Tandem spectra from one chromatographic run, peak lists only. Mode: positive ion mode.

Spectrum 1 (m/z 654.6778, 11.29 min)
Large (30-100%): 541.237; 228.102; 214.113; 210.136; 196.125
Medium (5-30%): 626.341; 542.166; 528.217; 527.219; 445.157; 441.240; 427.180; 211.174; 197.117

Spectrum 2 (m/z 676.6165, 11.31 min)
Large (30-100%): 564.257; 563.261; 549.234; 350.169; 336.146
Medium (5-30%): 565.242; 550.273; 464.239; 463.244; 449.264; 354.083; 351.200; 337.189; 218.116

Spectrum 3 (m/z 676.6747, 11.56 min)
Large (30-100%): 564.263; 563.250; 549.256; 350.173; 336.146
Medium (5-30%): 565.240; 550.259; 464.224; 463.273; 449.208; 354.078; 351.213; 337.115
Small (0-5%): 218.060

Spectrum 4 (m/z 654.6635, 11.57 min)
Large (30-100%): 541.244; 228.108; 214.096; 210.112; 196.105
Medium (5-30%): 626.254; 542.220; 528.216; 527.236; 459.095; 441.212; 427.227; 211.136; 197.116

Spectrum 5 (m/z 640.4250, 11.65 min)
Large (30-100%): 527.250; 214.131; 196.120
Medium (5-30%): 624.303; 612.254; 528.270; 428.246; 427.202; 314.167; 197.173
Small (0-5%): 613.252; 513.320; 315.045; 215.113

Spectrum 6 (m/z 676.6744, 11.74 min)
Large (30-100%): 564.273; 563.272; 549.236; 350.175; 336.158
Medium (5-30%): 565.311; 550.252; 464.276; 463.248; 449.188; 354.138; 351.169; 337.172; 218.076

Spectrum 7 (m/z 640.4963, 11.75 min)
Large (30-100%): 527.237; 427.208; 214.110; 196.112
Medium (5-30%): 613.253; 612.210; 528.227; 428.285; 197.120; 186.105
Small (0-5%): 622.183; 445.287; 314.051; 215.133

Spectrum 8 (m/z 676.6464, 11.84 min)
Large (30-100%): 564.240; 563.244; 549.234; 350.185; 336.154
Medium (5-30%): 669.326; 668.309; 550.249; 464.268; 463.232; 449.268; 354.167; 337.163; 218.128

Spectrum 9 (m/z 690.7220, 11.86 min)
Large (30-100%): 577.279; 564.249; 563.252; 350.186
Medium (5-30%): 578.242; 477.252; 464.204; 463.252; 368.197; 351.208; 337.155; 336.167; 232.114
Small (0-5%): 565.327

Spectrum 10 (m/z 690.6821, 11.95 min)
Large (30-100%): 577.276; 564.271; 563.251; 463.234; 350.172; 336.128
Medium (5-30%): 578.290; 565.347; 477.250; 464.229; 368.131; 351.202; 337.169; 232.104

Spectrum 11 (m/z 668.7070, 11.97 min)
Large (30-100%): 541.241; 228.144; 210.158
Medium (5-30%): 640.327; 555.281; 542.235; 455.249; 441.220; 214.155; 211.144; 196.120
Small (0-5%): 442.212; 229.120; 200.091

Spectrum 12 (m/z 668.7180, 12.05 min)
Large (30-100%): 228.116; 210.134; 196.127
Medium (5-30%): 640.235; 555.184; 542.197; 541.267; 455.148; 441.209; 229.182; 214.138; 211.175
Small (0-5%): 641.241; 442.316

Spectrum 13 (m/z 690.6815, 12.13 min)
Large (30-100%): 577.272; 564.242; 563.263; 350.170; 336.141
Medium (5-30%): 578.293; 565.302; 477.278; 464.216; 463.191; 351.161; 337.150; 250.146; 232.158

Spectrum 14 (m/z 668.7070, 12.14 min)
Large (30-100%): 228.119; 210.148
Medium (5-30%): 640.201; 555.183; 542.266; 541.244; 459.189; 455.189; 441.252; 328.154; 214.147; 211.112; 196.114
Small (0-5%): 442.301

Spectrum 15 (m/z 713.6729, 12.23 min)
Large (30-100%): 669.305; 668.335
Medium (5-30%): 210.145
Small (0-5%): 696.441; 696.240; 670.271; 667.801; 640.367; 542.248; 541.267; 228.140; 214.106

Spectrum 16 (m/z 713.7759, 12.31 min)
Large (30-100%): 696.348; 669.343; 668.337
Medium (5-30%): 694.303; 670.353; 640.313; 210.154
Small (0-5%): 697.206; 695.420; 695.211; 667.775; 666.196; 383.170; 228.147

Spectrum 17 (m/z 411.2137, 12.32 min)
Large (30-100%): 393.248
Medium (5-30%): 394.243; 392.249; 391.240; 377.255; 375.299; 374.240; 359.299; 285.101; 283.218; 269.132; 267.155; 241.143; 213.141

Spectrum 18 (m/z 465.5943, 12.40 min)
Large (30-100%): 448.194; 447.208; 421.220
Medium (5-30%): 449.324; 445.118; 428.272; 422.312; 404.190; 392.179; 365.272; 345.147; 283.082; 248.053; 152.052

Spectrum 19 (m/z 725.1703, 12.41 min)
Large (30-100%): 453.266; 435.286
Medium (5-30%): 708.457; 707.382; 706.178; 695.348; 689.528; 454.205; 436.273; 423.266; 417.294; 405.291
Small (0-5%): 706.778; 395.272

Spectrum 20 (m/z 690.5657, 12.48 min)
Large (30-100%): 577.250; 563.244; 350.166
Medium (5-30%): 578.268; 564.249; 477.250; 464.308; 463.228; 417.288; 368.176; 351.168; 337.164; 336.155; 232.123

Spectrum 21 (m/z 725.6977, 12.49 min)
Large (30-100%): 453.278; 435.277
Medium (5-30%): 708.436; 708.135; 707.442; 706.986; 706.405; 706.096; 695.185; 454.276; 436.281; 423.337; 417.278; 405.334

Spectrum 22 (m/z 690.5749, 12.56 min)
Large (30-100%): 577.261; 564.243; 563.255; 350.167; 336.148
Medium (5-30%): 578.280; 565.229; 477.251; 463.244; 417.266; 399.209; 368.207; 351.158; 232.154

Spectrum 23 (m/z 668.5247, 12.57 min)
Large (30-100%): 541.232; 395.234; 377.243; 228.140; 210.153
Medium (5-30%): 649.076; 640.262; 556.309; 455.286; 441.234; 396.213; 378.261; 214.161; 196.196

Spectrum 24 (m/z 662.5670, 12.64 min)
Large (30-100%): 550.229; 549.254; 336.139
Medium (5-30%): 551.223; 450.225; 449.213; 354.186; 337.160; 218.114
Small (0-5%): 607.316; 338.159; 236.112

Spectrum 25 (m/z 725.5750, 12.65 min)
Large (30-100%): 453.268; 435.300
Medium (5-30%): 707.298; 707.027; 706.386; 706.040; 695.289; 682.320; 454.289; 436.288; 423.290; 417.313
Small (0-5%): 708.446; 689.385

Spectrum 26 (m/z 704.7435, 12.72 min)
Large (30-100%): 578.243; 577.257; 350.191
Medium (5-30%): 579.263; 478.274; 477.252; 368.198; 351.153; 232.118
Small (0-5%): 591.305; 364.179; 352.173; 250.148; 233.106

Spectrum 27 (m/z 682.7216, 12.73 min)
Large (30-100%): 228.131; 210.152
Medium (5-30%): 677.307; 654.337; 556.295; 555.276; 455.244; 229.106; 224.172; 211.155
Small (0-5%): 655.319; 456.207; 328.169; 200.149

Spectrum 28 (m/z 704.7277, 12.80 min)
Large (30-100%): 578.270; 577.278; 350.172
Medium (5-30%): 591.263; 478.224; 477.252; 368.192; 364.184; 351.171; 232.109
Small (0-5%): 592.210; 579.265; 352.200; 250.125

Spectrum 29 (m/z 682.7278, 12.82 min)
Large (30-100%): 228.111; 210.139
Medium (5-30%): 654.322; 556.280; 555.275; 473.193; 456.283; 455.197; 229.128; 224.159; 211.116
Small (0-5%): 677.336; 328.202; 200.083

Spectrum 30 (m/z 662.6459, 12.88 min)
Large (30-100%): 550.225; 549.258; 336.161
Medium (5-30%): 551.239; 450.234; 449.211; 354.177; 337.167; 218.101
Small (0-5%): 660.445; 607.349; 467.205; 355.222

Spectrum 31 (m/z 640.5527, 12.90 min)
Large (30-100%): 527.230; 427.251; 214.131; 196.124
Medium (5-30%): 625.260; 622.421; 621.209; 613.266; 612.337; 528.264; 445.033; 428.223; 197.142; 186.125

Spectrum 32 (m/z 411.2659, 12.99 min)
Large (30-100%): 394.272; 393.280
Medium (5-30%): 323.215; 267.129; 231.136; 215.131; 213.131; 191.107; 175.145; 173.133
Small (0-5%): 391.257; 295.192; 192.063; 125.168

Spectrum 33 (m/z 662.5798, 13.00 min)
Large (30-100%): 550.220; 549.240; 336.134
Medium (5-30%): 607.270; 551.260; 450.207; 449.225; 354.143; 337.147; 218.102
Small (0-5%): 660.518; 614.974; 338.106; 236.115

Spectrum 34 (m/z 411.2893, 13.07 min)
Large (30-100%): 393.291
Medium (5-30%): 394.279; 392.294; 391.283; 323.195; 285.149; 283.221; 269.144; 267.140; 215.122; 213.132; 191.115; 175.157; 173.107

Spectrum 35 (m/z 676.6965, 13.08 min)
Large (30-100%): 563.239; 562.305; 448.241
Medium (5-30%): 648.329; 577.277; 564.236; 549.258; 463.206; 449.260; 350.197; 336.165
Small (0-5%): 591.206; 430.277; 349.163

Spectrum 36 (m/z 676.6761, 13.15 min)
Large (30-100%): 563.293; 562.302; 448.272
Medium (5-30%): 648.305; 591.250; 577.228; 564.221; 549.218; 544.288; 463.210; 449.237; 350.153; 336.123
Small (0-5%): 349.171

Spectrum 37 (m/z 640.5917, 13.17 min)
Large (30-100%): 527.253; 214.139; 196.091
Medium (5-30%): 622.323; 621.372; 613.280; 612.273; 595.273; 528.238; 445.177; 427.218; 314.119; 215.141; 197.151

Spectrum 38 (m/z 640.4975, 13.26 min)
Large (30-100%): 527.253; 427.234; 214.106; 196.110
Medium (5-30%): 622.263; 613.294; 612.244; 528.156; 509.265; 215.152; 197.145
Small (0-5%): 638.404; 445.200; 382.282

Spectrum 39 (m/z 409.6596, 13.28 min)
Large (30-100%): 392.279; 391.260
Medium (5-30%): 393.289; 285.162; 283.113; 267.139; 265.151; 249.168; 239.145; 237.117; 225.152; 223.113; 173.100; 157.126

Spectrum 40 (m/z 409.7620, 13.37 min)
Large (30-100%): 393.294; 391.279; 325.171
Medium (5-30%): 392.323; 353.237; 326.145; 287.188; 285.108; 283.176; 269.128; 267.161; 242.108; 241.075; 190.087

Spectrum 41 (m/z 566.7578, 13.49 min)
Large (30-100%): 388.220; 387.224; 341.326
Medium (5-30%): 508.174; 507.193; 415.305; 389.251; 388.732; 387.736; 385.768; 342.332
Small (0-5%): 509.254; 417.158; 386.240

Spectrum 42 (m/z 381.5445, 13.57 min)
Large (30-100%): 364.230; 363.305; 362.212; 352.336; 351.397; 348.075; 339.147; 323.211; 318.348; 209.147; 194.210; 150.967
Medium (5-30%): 256.022; 162.178

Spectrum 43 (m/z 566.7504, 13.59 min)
Large (30-100%): 388.216; 387.218; 341.292
Medium (5-30%): 551.249; 550.240; 433.227; 388.729; 387.730; 385.721; 342.289
Small (0-5%): 522.398; 507.313; 389.260; 359.169

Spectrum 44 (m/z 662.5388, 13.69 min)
Large (30-100%): 550.241; 549.240; 336.149
Medium (5-30%): 450.211; 449.234; 354.131; 337.139; 218.134
Small (0-5%): 551.291; 451.284; 236.155; 219.110

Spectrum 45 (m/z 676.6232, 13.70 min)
Large (30-100%): 564.239; 563.234; 549.235; 336.149
Medium (5-30%): 565.239; 550.258; 464.260; 463.262; 449.180; 354.161; 351.137; 350.198; 337.140; 218.098

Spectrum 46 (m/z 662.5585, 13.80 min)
Large (30-100%): 550.226; 549.272; 336.164
Medium (5-30%): 551.237; 450.258; 449.225; 354.182; 337.143; 218.143
Small (0-5%): 467.211; 338.194; 219.140

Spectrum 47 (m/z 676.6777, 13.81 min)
Large (30-100%): 563.271; 549.260; 350.164; 336.133
Medium (5-30%): 565.205; 564.244; 551.226; 550.189; 464.304; 463.283; 449.232; 354.122; 351.196; 337.174

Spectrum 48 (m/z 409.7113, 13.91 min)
Large (30-100%): 391.260; 339.199; 285.123; 284.139; 283.171
Medium (5-30%): 392.261; 321.208; 286.153; 269.113; 267.166; 231.188; 191.099; 190.043; 189.120

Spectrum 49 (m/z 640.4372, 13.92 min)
Large (30-100%): 527.277; 283.274; 214.118; 196.129
Medium (5-30%): 623.317; 622.377; 613.272; 612.284; 528.246; 445.168; 427.231; 314.128; 284.329; 197.074

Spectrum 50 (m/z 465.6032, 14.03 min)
Large (30-100%): 353.242; 351.230
Medium (5-30%): 354.206; 352.220
Small (0-5%): 449.135; 447.178; 444.670; 430.522; 405.307; 357.116; 350.804; 283.084; 279.084; 209.182

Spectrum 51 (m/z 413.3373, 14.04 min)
Large (30-100%): 301.105
Medium (5-30%): 397.085; 395.300; 302.064; 188.979; 170.984
Small (0-5%): 411.190; 396.233; 394.265; 352.153; 322.304; 313.234; 232.960; 190.037

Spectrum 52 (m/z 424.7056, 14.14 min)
Large (30-100%): 407.347; 406.330
Medium (5-30%): 351.340; 350.358; 296.296
Small (0-5%): 408.350; 396.340; 388.368; 378.370; 360.347; 352.406; 338.343; 297.335; 154.129

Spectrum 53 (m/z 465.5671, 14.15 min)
Large (30-100%): 449.190; 353.216
Medium (5-30%): 463.267; 450.225; 447.246; 445.198; 421.252; 377.252; 354.237; 352.243; 351.203; 349.227; 341.233; 324.953

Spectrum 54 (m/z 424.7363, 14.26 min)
Large (30-100%): 406.338
Medium (5-30%): 408.319; 407.312; 350.298; 296.318
Small (0-5%): 405.241; 400.114; 396.421; 388.408; 378.466; 360.326; 352.255; 297.304; 231.203

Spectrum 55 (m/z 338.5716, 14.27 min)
Large (30-100%): 321.280; 303.284
Medium (5-30%): 322.266; 304.316; 282.298; 247.230; 233.182; 212.233; 191.176; 177.105; 163.170; 149.187; 135.112; 111.109

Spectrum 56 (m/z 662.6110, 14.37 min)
Large (30-100%): 550.188; 549.240; 336.140
Medium (5-30%): 551.242; 450.203; 449.245; 354.149; 337.123; 218.121
Small (0-5%): 660.428; 236.076

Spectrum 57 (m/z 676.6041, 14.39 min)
Large (30-100%): 563.260; 549.245; 350.177; 336.165
Medium (5-30%): 565.218; 564.240; 550.232; 464.218; 463.218; 449.195; 354.089; 351.189; 337.186; 218.112

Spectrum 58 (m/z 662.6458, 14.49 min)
Large (30-100%): 550.230; 549.257; 336.158
Medium (5-30%): 551.250; 450.240; 449.242; 354.152; 337.161; 218.098
Small (0-5%): 338.146; 236.093; 219.071

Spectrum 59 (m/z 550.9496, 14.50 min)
Large (30-100%): 298.307
Medium (5-30%): 531.210; 505.360; 393.226; 343.181; 299.288
Small (0-5%): 533.344; 524.803; 466.202; 438.333; 407.157; 297.320; 296.148; 289.137

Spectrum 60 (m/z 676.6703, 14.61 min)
Large (30-100%): 563.250; 549.272; 350.196; 336.127
Medium (5-30%): 565.211; 564.249; 551.288; 550.225; 464.359; 463.236; 449.218; 351.204; 337.131; 218.142

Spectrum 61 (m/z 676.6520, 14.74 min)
Large (30-100%): 564.267; 563.258; 549.243; 350.129; 336.152
Medium (5-30%): 565.242; 550.281; 464.255; 463.220; 449.208; 354.257; 351.193; 337.133; 218.161

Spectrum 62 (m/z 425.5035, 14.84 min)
Large (30-100%): 408.200; 407.246; 406.892; 406.271; 367.301
Medium (5-30%): 409.210; 396.356; 380.367; 355.091; 339.138; 313.110; 284.306; 249.049; 205.022

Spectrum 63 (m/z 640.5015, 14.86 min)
Large (30-100%): 638.468; 637.486; 423.268; 214.129; 196.132
Medium (5-30%): 635.404; 634.359; 621.429; 612.321; 528.297; 527.230; 427.277; 314.199; 186.165

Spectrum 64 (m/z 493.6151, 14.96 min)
Large (30-100%): 381.261; 379.256
Medium (5-30%): 463.415; 382.306; 380.291
Small (0-5%): 476.346; 475.317; 474.428; 464.338; 446.305; 433.341; 348.304; 338.365; 320.154

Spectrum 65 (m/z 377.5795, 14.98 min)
Large (30-100%): 253.162; 251.165; 197.138; 171.130; 159.107; 157.102
Medium (5-30%): 293.187; 237.162; 225.118; 209.124; 185.115; 172.057; 160.108; 129.092

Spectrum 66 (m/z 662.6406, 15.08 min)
Large (30-100%): 550.214; 549.243; 336.162
Medium (5-30%): 607.247; 551.259; 450.226; 449.242; 354.157; 337.145; 218.096
Small (0-5%): 608.264; 552.243; 495.264; 338.131

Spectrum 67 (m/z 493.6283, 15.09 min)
Large (30-100%): 381.275; 379.235
Medium (5-30%): 476.445; 475.091; 474.413; 474.223; 472.652; 471.959; 447.291; 401.240; 382.237; 380.252; 350.274; 207.147

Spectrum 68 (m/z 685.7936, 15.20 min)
Large (30-100%): 682.316; 680.836; 640.319; 520.087
Medium (5-30%): 683.460; 682.090; 681.515; 680.460; 679.493; 641.327; 639.897; 525.241; 476.240; 453.303

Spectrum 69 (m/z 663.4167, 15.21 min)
Large (30-100%): 608.281; 607.311; 551.274
Medium (5-30%): 552.287; 549.294; 496.208; 495.259
Small (0-5%): 550.383; 449.283; 336.176

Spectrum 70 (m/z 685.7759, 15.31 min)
Large (30-100%): 681.838; 640.275
Medium (5-30%): 669.366; 663.616; 641.109; 639.273; 620.211; 612.240; 574.334; 508.054; 386.179; 213.991
Small (0-5%): 575.239; 534.954

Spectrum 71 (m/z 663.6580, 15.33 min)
Large (30-100%): 608.284; 607.313; 551.270
Medium (5-30%): 552.291; 549.307; 496.275; 495.287
Small (0-5%): 609.338; 606.863; 553.259; 550.298; 497.272; 336.101

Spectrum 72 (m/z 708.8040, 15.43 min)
Large (30-100%): 664.327; 663.390
Medium (5-30%): 665.264; 608.349; 607.339
Small (0-5%): 551.313

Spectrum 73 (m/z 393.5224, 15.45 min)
Large (30-100%): 269.140; 268.139
Medium (5-30%): 375.348; 335.178; 267.146; 251.120; 211.120; 199.119; 164.944
Small (0-5%): 309.248; 291.115; 270.173; 254.075; 173.092

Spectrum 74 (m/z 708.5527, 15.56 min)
Large (30-100%): 664.309; 663.373
Medium (5-30%): 608.294; 607.314
Small (0-5%): 706.409

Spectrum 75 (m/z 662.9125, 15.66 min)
Large (30-100%): 607.280; 550.259; 549.235; 336.147
Medium (5-30%): 608.296; 552.223; 551.269; 495.319; 450.315; 449.247; 354.196; 337.129; 218.178
Small (0-5%): 338.080

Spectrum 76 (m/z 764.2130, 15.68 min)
Large (30-100%): 737.450; 690.410; 664.391; 663.387
Medium (5-30%): 670.340; 669.376; 661.341; 563.083; 553.345; 545.330; 525.307; 524.293; 466.709; 447.311

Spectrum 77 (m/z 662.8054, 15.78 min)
Large (30-100%): 550.246; 549.252; 336.174
Medium (5-30%): 608.268; 607.298; 551.283; 450.205; 449.248; 354.168; 337.136; 218.065
Small (0-5%): 552.242; 495.188; 338.166

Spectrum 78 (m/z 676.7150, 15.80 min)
Large (30-100%): 564.275; 563.278; 549.235; 336.141
Medium (5-30%): 565.233; 550.203; 464.224; 463.210; 450.141; 449.177; 354.197; 351.176; 350.180; 337.168

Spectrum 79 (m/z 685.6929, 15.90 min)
Large (30-100%): 641.282; 640.294
Medium (5-30%): 681.131; 196.208
Small (0-5%): 683.359; 682.983; 681.686; 681.391; 673.356; 668.271; 642.221; 612.305; 511.959; 214.083

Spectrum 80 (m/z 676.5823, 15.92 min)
Large (30-100%): 564.255; 563.279; 549.267; 350.189; 336.166
Medium (5-30%): 674.407; 673.885; 565.236; 550.227; 463.262; 449.229; 351.207; 337.137; 218.119

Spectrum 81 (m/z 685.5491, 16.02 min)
Large (30-100%): 641.312; 640.311
Medium (5-30%): 683.448; 683.133; 682.733; 682.373; 682.078; 680.859; 196.154
Small (0-5%): 678.234; 669.462; 668.341; 612.266; 427.280

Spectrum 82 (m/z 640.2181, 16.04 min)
Large (30-100%): 527.242; 214.084; 196.138
Medium (5-30%): 638.343; 637.820; 613.335; 612.276; 528.231; 427.269; 398.214; 397.228; 314.140; 197.104; 186.118

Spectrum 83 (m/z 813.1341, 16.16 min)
Large (30-100%): 810.545; 809.487; 808.667; 808.207; 800.522; 796.587; 795.410; 756.884; 735.391; 656.297; 603.510; 502.204; 496.382; 482.247

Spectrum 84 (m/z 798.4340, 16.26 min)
Large (30-100%): 795.480; 794.672; 794.298; 791.740; 790.269; 789.461; 783.834; 758.382; 755.147; 632.381; 567.394; 505.304; 467.286; 430.340

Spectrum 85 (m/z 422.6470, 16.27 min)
Large (30-100%): 337.237; 336.226; 134.101
Medium (5-30%): 351.275; 350.328; 338.294; 322.231; 296.199; 274.214; 260.239; 170.107; 148.115
Small (0-5%): 302.261; 194.052

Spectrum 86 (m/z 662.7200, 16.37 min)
Large (30-100%): 550.219; 549.232; 449.230; 336.136
Medium (5-30%): 551.275; 450.193; 354.208; 337.131; 218.130
Small (0-5%): 355.172; 338.180; 236.061

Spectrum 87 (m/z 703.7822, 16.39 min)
Large (30-100%): 570.300; 569.290; 419.138
Medium (5-30%): 701.745; 701.405; 700.105; 699.575; 697.929; 685.312; 666.616; 577.255; 571.391; 420.158; 263.054

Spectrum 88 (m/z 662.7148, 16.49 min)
Large (30-100%): 550.247; 549.244; 336.138
Medium (5-30%): 551.239; 450.216; 449.206; 354.177; 337.164; 218.112
Small (0-5%): 451.293; 355.132; 338.118; 236.090; 219.087

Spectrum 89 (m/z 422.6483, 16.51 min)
Large (30-100%): 337.218; 336.241; 134.154
Medium (5-30%): 351.260; 350.246; 338.258; 322.242; 296.234; 148.141
Small (0-5%): 323.314; 297.214; 135.126

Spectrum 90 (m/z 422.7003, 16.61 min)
Large (30-100%): 337.235; 336.244
Medium (5-30%): 351.276; 350.273; 338.272; 296.199; 148.151; 134.121
Small (0-5%): 364.290; 322.172; 162.115

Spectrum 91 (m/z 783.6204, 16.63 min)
Large (30-100%): 780.523; 779.522; 775.817; 765.491; 748.357; 737.457; 736.555; 679.345; 670.741; 621.288; 575.421; 409.787; 351.304; 342.160

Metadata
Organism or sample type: Fungi
Acquired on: amaZon X
Preparation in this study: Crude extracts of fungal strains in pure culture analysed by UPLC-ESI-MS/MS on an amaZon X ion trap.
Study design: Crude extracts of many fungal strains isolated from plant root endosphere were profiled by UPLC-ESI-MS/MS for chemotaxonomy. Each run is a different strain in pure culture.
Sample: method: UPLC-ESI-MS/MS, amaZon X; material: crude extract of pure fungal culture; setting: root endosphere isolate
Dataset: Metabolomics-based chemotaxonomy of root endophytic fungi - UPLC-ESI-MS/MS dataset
